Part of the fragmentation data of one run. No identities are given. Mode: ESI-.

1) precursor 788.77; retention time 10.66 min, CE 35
754.43 41
690.38 40
620.67 100
484.65 27
468.95 25

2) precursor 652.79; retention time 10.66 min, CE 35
584.69 3
568.61 100
516.64 3
500.62 47
485.22 2
484.59 54
432.74 2
416.66 23
400.64 14
348.91 3
332.84 13
316.93 5
264.75 3
248.91 5

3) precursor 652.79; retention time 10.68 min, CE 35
584.72 4
568.54 100
500.63 50
484.60 63
417.17 3
416.57 21
400.71 14
348.78 9
332.92 15

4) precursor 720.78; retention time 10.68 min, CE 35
651.84 3
636.59 100
635.97 14
568.59 50
552.70 80
516.51 3
500.74 4
484.65 58
468.67 20
416.61 9
400.75 18
333.03 4
332.43 3
316.87 7
248.99 3

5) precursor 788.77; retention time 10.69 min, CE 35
704.49 51
630.19 36
620.85 29
620.12 59
568.69 53
552.75 100
484.66 60
468.81 49

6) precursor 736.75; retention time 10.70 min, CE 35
652.50 100
484.85 60
473.26 23
471.12 87
417.01 50
332.83 30

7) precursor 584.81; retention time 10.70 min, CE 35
516.66 4
500.62 100
500.01 8
432.60 22
416.83 37
416.21 4
348.83 14
332.86 12
264.97 4
248.92 4

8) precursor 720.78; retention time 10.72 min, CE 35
652.51 11
636.61 100
584.73 5
568.71 42
567.98 4
552.72 48
500.64 6
484.57 59
468.77 31
400.91 14
348.61 6
332.79 9
317.03 12

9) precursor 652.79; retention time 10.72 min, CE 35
584.20 11
568.70 100
537.99 4
516.40 7
500.76 60
484.62 98
445.44 3
432.71 10
416.59 22
400.63 29
364.97 7
348.63 11
332.51 23

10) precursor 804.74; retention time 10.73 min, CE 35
745.48 26
735.40 25
720.53 80
719.92 65
652.27 100
636.58 38
584.27 14
568.60 76
500.69 19
484.87 17
332.44 19

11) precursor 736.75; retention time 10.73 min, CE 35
669.05 4
652.60 100
584.76 69
574.84 25
568.92 96
531.75 9
501.00 23
500.26 18
484.39 14
416.61 33
348.90 7
332.57 20
249.16 11

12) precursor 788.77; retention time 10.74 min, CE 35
704.53 30
636.65 39
620.38 100
552.91 11
536.43 4
485.23 15
468.78 5
400.73 57

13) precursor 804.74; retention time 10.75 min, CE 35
777.68 16
720.48 47
668.46 10
652.54 38
636.57 100
584.50 18
568.54 53
567.84 6
523.31 11
500.12 15
472.24 22
469.05 10
416.45 12
332.92 8

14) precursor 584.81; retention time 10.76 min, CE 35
516.51 2
500.60 100
432.60 18
416.81 33
416.14 3
348.76 16
332.87 14
264.90 4
249.02 3

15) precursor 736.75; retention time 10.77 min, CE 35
717.10 6
652.57 100
600.68 3
597.12 4
584.59 36
568.59 85
516.41 11
500.56 53
484.73 20
416.55 9
332.81 9
248.84 4

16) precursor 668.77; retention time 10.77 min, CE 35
617.05 10
600.66 10
584.58 100
519.33 16
516.83 10
500.61 66
432.24 16
416.72 7
386.29 13
364.91 5
348.69 28
248.89 11

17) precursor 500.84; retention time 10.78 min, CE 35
432.63 4
416.62 100
411.47 3
348.85 33
348.25 10
332.91 30
332.20 10
264.92 4
248.90 9

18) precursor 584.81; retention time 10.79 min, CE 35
500.61 100
432.69 22
416.70 36
348.72 13
332.83 15
264.80 3
248.90 3

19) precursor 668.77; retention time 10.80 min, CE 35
584.96 42
583.94 23
549.32 15
524.81 63
516.06 65
500.77 100
404.79 33
333.01 13

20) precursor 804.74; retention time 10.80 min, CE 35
720.35 100
652.55 15
636.71 61
568.73 24
568.10 11
552.65 32
500.49 7
484.76 16
468.79 5
416.62 9
400.73 6
332.90 7
316.99 3
242.93 4

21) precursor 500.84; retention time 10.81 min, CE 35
416.59 100
414.14 2
360.82 4
348.82 38
332.64 56
264.79 8
248.80 16

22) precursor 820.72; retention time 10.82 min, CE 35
775.06 3
752.41 8
737.13 2
736.36 77
689.80 8
684.43 4
668.67 10
652.44 100
600.81 3
584.58 37
581.01 18
568.44 47
516.55 5
500.65 38
484.57 7
432.51 3
416.84 6
332.85 14

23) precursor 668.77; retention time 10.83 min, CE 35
638.68 30
608.64 33
584.58 100
583.85 34
554.15 15
518.62 14
500.49 19
476.85 8
412.91 26
264.97 10

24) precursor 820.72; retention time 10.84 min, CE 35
753.00 4
751.81 3
743.17 2
736.54 100
734.79 5
698.21 5
684.49 2
668.49 30
652.43 86
600.76 9
584.69 28
578.31 3
568.50 25
516.77 3
500.69 24
484.86 14
432.78 10
416.81 16
400.77 5
332.85 6

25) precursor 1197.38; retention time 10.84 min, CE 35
1176.58 44
1113.12 18
890.54 100
708.43 38

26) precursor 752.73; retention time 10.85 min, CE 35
684.59 5
668.48 100
666.70 8
600.49 10
584.47 81
516.68 15
500.61 42
432.71 7
416.72 14
348.81 13
332.84 7

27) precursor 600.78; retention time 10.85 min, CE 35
583.86 5
581.68 7
553.87 3
536.85 7
533.06 3
532.12 3
516.79 74
516.09 100
513.92 3
480.33 7
467.95 3
447.74 20
438.73 6
432.60 66
430.95 4
348.74 29
280.83 8

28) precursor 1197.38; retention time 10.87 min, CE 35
1151.67 84
1076.74 44
860.89 100

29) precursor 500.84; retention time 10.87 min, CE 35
440.75 4
416.78 100
415.90 19
364.74 5
348.83 35
347.50 3
338.97 5
332.83 29
248.92 17

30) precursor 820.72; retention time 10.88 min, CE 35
780.43 3
736.52 100
735.83 15
734.76 7
700.99 3
684.59 6
668.48 25
652.42 68
650.82 2
608.81 4
600.52 3
584.51 41
568.51 42
516.48 16
500.55 21
484.74 21
432.51 6
416.61 7
400.55 7
349.00 4
332.89 5

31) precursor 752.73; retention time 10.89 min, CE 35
706.27 8
684.88 2
669.19 3
668.45 100
666.07 2
616.76 2
614.77 4
600.59 22
598.71 6
584.62 90
569.35 4
532.62 5
516.64 50
500.49 28
432.66 9
429.09 2
416.68 8
364.53 5
348.87 16
332.99 12

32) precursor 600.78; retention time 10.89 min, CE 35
557.29 2
554.01 20
540.90 17
531.92 6
530.50 6
516.88 100
515.99 23
514.68 8
479.04 6
476.74 3
464.88 12
464.18 14
444.78 6
438.74 17
434.89 2
432.68 36
379.10 9
364.45 5
348.65 7

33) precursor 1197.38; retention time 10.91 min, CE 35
1158.57 43
1107.08 100
915.18 80
612.18 59

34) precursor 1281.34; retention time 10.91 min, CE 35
1262.04 100
1220.83 24
939.00 83

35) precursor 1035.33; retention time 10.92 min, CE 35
950.72 100
669.35 69

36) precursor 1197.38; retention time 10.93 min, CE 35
1113.40 76
1029.97 100
1015.19 49

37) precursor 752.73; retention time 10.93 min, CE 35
734.26 3
728.89 5
706.69 7
705.82 6
684.47 3
668.58 100
667.96 20
662.99 2
600.51 13
586.64 3
584.53 50
516.42 18
500.60 25
465.11 3
432.41 8
417.05 3
416.40 6
348.59 5
332.90 2

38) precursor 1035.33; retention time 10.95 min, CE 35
949.98 63
914.96 38
839.08 66
709.01 20
573.39 100

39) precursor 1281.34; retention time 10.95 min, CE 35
1191.39 35
1182.87 100

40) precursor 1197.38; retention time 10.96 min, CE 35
1084.86 100
439.81 55

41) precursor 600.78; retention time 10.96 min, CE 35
554.71 5
554.05 2
532.78 4
528.69 4
524.41 4
516.93 100
516.29 35
494.80 4
470.18 2
464.71 3
456.59 3
447.70 2
444.92 5
432.76 13
365.11 3
354.60 2
348.70 4

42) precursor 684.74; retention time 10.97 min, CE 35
600.83 100
597.88 9
594.19 7
532.94 15
528.62 7
516.60 70
448.67 19
443.96 7
393.18 4
299.35 13

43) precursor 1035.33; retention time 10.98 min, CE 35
1017.33 62
975.11 100
950.81 48
867.12 23

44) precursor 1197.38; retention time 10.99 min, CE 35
1137.51 100

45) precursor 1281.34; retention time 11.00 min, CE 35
1196.40 88
1101.24 100
746.21 61

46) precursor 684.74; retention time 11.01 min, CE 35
664.46 7
653.49 2
638.70 11
616.46 4
600.66 100
599.63 5
532.10 2
528.94 10
516.61 47
432.66 15
361.08 8
348.29 3

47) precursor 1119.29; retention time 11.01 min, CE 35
948.69 100

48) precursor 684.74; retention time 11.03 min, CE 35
638.42 11
623.86 12
601.36 3
600.75 100
600.03 26
548.15 13
532.75 17
518.89 10
516.66 77
490.31 4
475.11 30
448.45 18
432.81 48
364.75 24
348.78 12
328.26 4
280.37 4

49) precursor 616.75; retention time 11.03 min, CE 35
586.46 3
570.75 6
556.68 2
532.85 100
532.09 24
510.62 4
454.64 4
448.72 16
380.85 3
364.80 7
280.89 2

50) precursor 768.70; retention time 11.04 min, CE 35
722.88 16
722.19 7
700.67 2
684.57 100
683.90 10
638.82 4
616.53 5
600.44 61
532.69 8
516.59 25
448.63 6
432.69 11
348.67 9

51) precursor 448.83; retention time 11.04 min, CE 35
376.88 7
365.13 7
364.51 100
340.90 5
333.92 3
328.86 4
287.05 9
280.84 21
275.01 3

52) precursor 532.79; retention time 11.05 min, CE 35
486.10 2
449.18 33
448.56 100
380.44 4
364.82 36
364.21 7
280.71 13

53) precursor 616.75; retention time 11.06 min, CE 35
598.46 3
586.59 7
571.06 4
570.39 5
532.86 100
532.23 29
464.68 2
451.01 2
448.68 21
447.85 2
364.65 8
280.89 3

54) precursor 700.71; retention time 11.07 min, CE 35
683.44 35
681.88 73
671.57 10
670.47 31
654.24 31
632.46 16
624.63 11
619.10 41
616.88 100
616.24 83
580.74 27
535.07 9
534.41 21
532.89 39
532.20 30
520.44 15
492.19 20
448.75 16
378.97 7
364.92 8
353.12 16
264.39 21

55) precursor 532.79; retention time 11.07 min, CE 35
486.09 4
448.85 100
448.20 28
447.38 2
380.73 4
370.91 2
364.65 52
286.95 2
280.79 9

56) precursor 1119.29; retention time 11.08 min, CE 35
1035.06 100

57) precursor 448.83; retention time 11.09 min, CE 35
380.73 4
364.75 100
364.11 16
359.19 3
341.01 3
296.91 4
287.06 11
280.81 20

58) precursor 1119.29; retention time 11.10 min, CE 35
1034.70 100
1021.57 26
982.72 97
694.04 22

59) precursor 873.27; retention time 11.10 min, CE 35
854.10 14
843.19 13
826.67 41
789.36 35
788.73 64
788.11 100
786.67 12
766.56 35
753.10 28
746.13 29
723.17 22
721.17 20
719.87 22
718.35 19
704.46 81
702.40 35
646.63 15
633.44 35
620.27 29
590.69 10
541.18 10
534.61 42

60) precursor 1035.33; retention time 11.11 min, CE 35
952.36 100
944.89 34
923.21 10
904.71 26
711.89 62

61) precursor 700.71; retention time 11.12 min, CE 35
670.52 8
658.74 13
653.78 9
634.38 7
632.20 19
616.43 100
614.69 12
610.47 8
609.39 12
601.01 34
594.04 9
580.96 19
578.77 12
564.76 12
548.48 22
534.37 59
532.78 10
448.75 10
442.01 10
364.92 5
358.42 24
330.24 7

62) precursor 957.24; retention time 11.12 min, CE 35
939.47 16
926.98 13
910.53 100
909.47 18
897.23 29
873.04 45
872.21 67
827.54 13
820.44 9
788.72 49
777.68 9
763.32 6
704.83 7
702.14 4
633.89 6
618.87 8
616.28 24
587.06 38
554.01 13
471.64 21

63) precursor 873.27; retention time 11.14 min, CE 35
842.84 31
831.35 16
826.55 59
800.50 80
792.50 36
789.27 25
788.52 90
786.21 28
766.95 16
732.04 25
716.81 39
704.84 100
702.26 52
692.87 27
651.33 25
616.52 18
539.46 29
534.75 49
531.38 56
530.13 11
341.91 24
259.08 28

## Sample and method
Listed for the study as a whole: food metagenome, blank sample
Acquired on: LTQ-FT (Thermo Fisher Scientific)
Run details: organism: food metagenome; food: Lactic acid bacteria beverages
Study: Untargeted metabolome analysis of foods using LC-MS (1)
